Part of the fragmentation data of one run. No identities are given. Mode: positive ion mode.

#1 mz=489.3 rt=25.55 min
311.3 <999>;
489.3 <423>;
471.2 <392>;
452.9 <227>;
448.1 <135>;
317.1 <133>;
443.4 <121>;
155.0 <116>;
236.2 <104>;
299.5 <101>;
301.2 <98>;
429.2 <98>;
352.8 <97>;
200.4 <90>;
347.2 <85>;
446.6 <80>;
296.3 <79>;
400.1 <69>;
384.5 <69>;
323.4 <67>;
456.4 <66>;
470.4 <59>;
393.1 <56>;
147.1 <53>;
383.2 <52>;
457.1 <50>;
445.1 <48>;
479.5 <46>;
420.8 <46>;
421.3 <45>;
415.3 <44>;
357.8 <43>;
199.3 <42>;
429.7 <40>;
159.1 <39>;
391.3 <38>

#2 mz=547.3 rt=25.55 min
529.4 <999>;
529.9 <849>;
512.3 <435>;
528.4 <426>;
303.1 <383>;
327.1 <233>;
487.0 <160>;
377.1 <137>;
304.2 <131>;
488.2 <130>;
514.0 <122>;
506.3 <105>;
239.9 <103>;
391.1 <100>;
271.4 <100>;
510.0 <99>;
308.0 <98>;
421.3 <88>;
429.3 <78>;
469.2 <72>;
411.2 <71>;
547.3 <70>;
465.3 <67>;
381.3 <61>;
351.3 <61>;
487.6 <56>;
388.7 <53>;
464.5 <51>;
505.6 <48>;
393.4 <40>;
447.1 <36>;
428.6 <35>;
236.3 <32>;
519.3 <32>;
219.3 <29>;
164.9 <24>

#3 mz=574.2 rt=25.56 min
345.1 <999>;
271.0 <885>;
288.9 <657>;
319.9 <467>;
574.3 <218>;
346.1 <204>;
318.9 <170>;
228.9 <159>;
290.1 <117>;
556.1 <99>;
168.9 <95>;
253.0 <73>;
555.3 <70>;
316.8 <69>;
320.9 <68>;
360.7 <62>;
295.3 <60>;
551.2 <58>;
418.4 <58>;
273.2 <55>;
198.9 <50>;
271.8 <49>;
347.2 <44>;
359.9 <44>;
290.9 <42>;
385.1 <41>;
527.5 <40>;
528.5 <40>;
371.3 <39>;
302.4 <39>;
565.1 <38>;
474.3 <36>;
352.2 <36>;
537.6 <35>;
211.0 <34>;
294.7 <34>

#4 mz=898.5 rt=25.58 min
881.4 <999>;
597.4 <451>;
880.8 <432>;
551.2 <362>;
583.4 <345>;
371.5 <286>;
441.3 <274>;
598.1 <243>;
341.0 <221>;
467.3 <213>;
582.8 <205>;
579.4 <200>;
379.2 <198>;
830.5 <169>;
499.4 <163>;
435.3 <162>;
645.5 <158>;
547.2 <148>;
723.3 <140>;
427.3 <132>;
573.0 <122>;
841.1 <89>;
411.2 <87>;
485.2 <78>;
533.3 <74>;
325.4 <63>;
399.0 <57>;
381.3 <54>;
462.8 <34>

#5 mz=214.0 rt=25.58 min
172.9 <999>;
214.1 <303>;
158.0 <265>;
195.0 <261>;
185.2 <256>;
171.1 <216>;
196.1 <204>;
119.0 <201>;
186.2 <150>;
88.1 <103>;
120.1 <87>;
197.1 <82>;
157.0 <58>;
167.1 <58>;
172.2 <57>;
169.0 <53>;
111.9 <39>;
170.3 <38>;
126.9 <36>;
95.0 <36>;
108.1 <29>;
179.1 <29>;
131.9 <27>;
124.2 <26>;
184.2 <20>

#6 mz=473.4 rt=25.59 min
431.2 <999>;
413.3 <752>;
473.3 <170>;
454.4 <110>;
455.2 <86>;
390.5 <43>;
371.3 <41>;
456.1 <39>;
295.5 <31>;
430.4 <30>;
426.3 <29>;
392.5 <27>;
446.4 <27>;
295.0 <27>;
313.2 <27>;
357.3 <26>;
311.1 <26>;
239.3 <25>;
463.6 <23>;
428.3 <22>;
375.4 <22>

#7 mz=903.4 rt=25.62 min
903.4 <999>;
551.3 <165>;
867.3 <147>;
885.2 <134>;
601.2 <100>;
849.4 <96>;
583.1 <81>;
529.4 <59>;
325.5 <57>;
763.7 <50>;
274.9 <48>;
821.6 <47>;
600.5 <47>;
713.9 <45>;
787.3 <38>;
488.3 <36>;
496.7 <34>;
724.2 <33>;
547.2 <30>;
339.3 <30>;
730.9 <27>;
421.1 <27>;
565.2 <27>;
533.2 <25>;
571.6 <24>;
503.3 <23>;
884.5 <14>;
675.3 <14>;
602.6 <13>;
476.0 <8>;
698.5 <7>

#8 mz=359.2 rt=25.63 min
359.2 <999>;
317.9 <635>;
278.2 <302>;
341.1 <254>;
316.9 <248>;
276.3 <231>;
233.1 <163>;
341.8 <148>;
204.2 <127>;
185.1 <86>;
260.8 <70>;
291.3 <65>;
200.3 <55>;
303.0 <53>;
159.2 <50>;
319.2 <50>;
251.5 <47>;
296.3 <47>;
225.2 <46>;
210.9 <46>;
302.3 <42>;
299.1 <42>;
301.3 <41>;
121.0 <39>;
332.3 <37>;
195.1 <34>;
117.4 <31>;
275.5 <30>;
214.4 <30>;
236.3 <29>;
344.3 <29>;
321.0 <28>;
177.2 <25>;
186.1 <25>;
320.3 <23>;
316.3 <22>

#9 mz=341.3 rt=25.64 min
341.2 <999>;
298.5 <574>;
299.3 <440>;
280.3 <314>;
323.3 <289>;
322.2 <215>;
263.2 <206>;
281.3 <188>;
289.4 <92>;
193.1 <79>;
285.3 <76>;
245.3 <73>;
102.2 <72>;
210.2 <67>;
326.5 <67>;
133.2 <65>;
229.2 <62>;
137.0 <57>;
258.2 <56>;
154.2 <54>;
312.2 <54>;
228.1 <53>;
219.2 <50>;
267.3 <45>;
143.3 <45>;
327.4 <43>;
121.3 <43>;
235.1 <42>;
270.4 <42>;
204.9 <37>;
240.2 <37>;
168.1 <35>;
123.1 <35>;
300.1 <35>;
277.2 <31>;
145.1 <31>

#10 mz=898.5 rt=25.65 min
898.7 <999>;
838.3 <232>;
641.8 <166>;
852.4 <118>;
615.7 <116>;
552.2 <111>;
863.1 <90>;
539.7 <82>;
571.8 <67>;
880.0 <56>;
677.4 <53>;
541.8 <50>;
837.3 <42>;
649.0 <38>;
550.4 <29>;
599.6 <27>;
321.3 <24>;
613.5 <10>

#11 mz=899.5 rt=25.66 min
371.3 <999>;
551.1 <687>;
881.2 <567>;
597.1 <487>;
579.1 <274>;
882.4 <274>;
455.4 <244>;
481.9 <233>;
372.3 <197>;
499.1 <179>;
854.4 <178>;
801.3 <167>;
339.1 <163>;
672.4 <147>;
401.1 <140>;
864.3 <139>;
561.2 <135>;
690.5 <130>;
603.6 <122>;
539.3 <119>;
342.3 <107>;
654.1 <101>;
445.1 <101>;
369.2 <91>;
533.8 <82>;
480.4 <75>;
456.3 <75>;
580.3 <70>;
779.2 <63>;
564.6 <51>;
840.3 <50>;
532.5 <48>;
325.2 <48>;
324.7 <46>;
605.4 <42>;
425.1 <36>

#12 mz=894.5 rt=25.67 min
834.7 <999>;
835.7 <941>;
709.4 <793>;
876.8 <677>;
859.1 <123>

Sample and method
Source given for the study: sea water
Instrument: TSQ Vantage (Thermo Scientific)
Sample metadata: material: surface seawater; setting: coastal bay, surface water; method: reverse phase LC, TSQ Vantage SRM, ESI
Dataset: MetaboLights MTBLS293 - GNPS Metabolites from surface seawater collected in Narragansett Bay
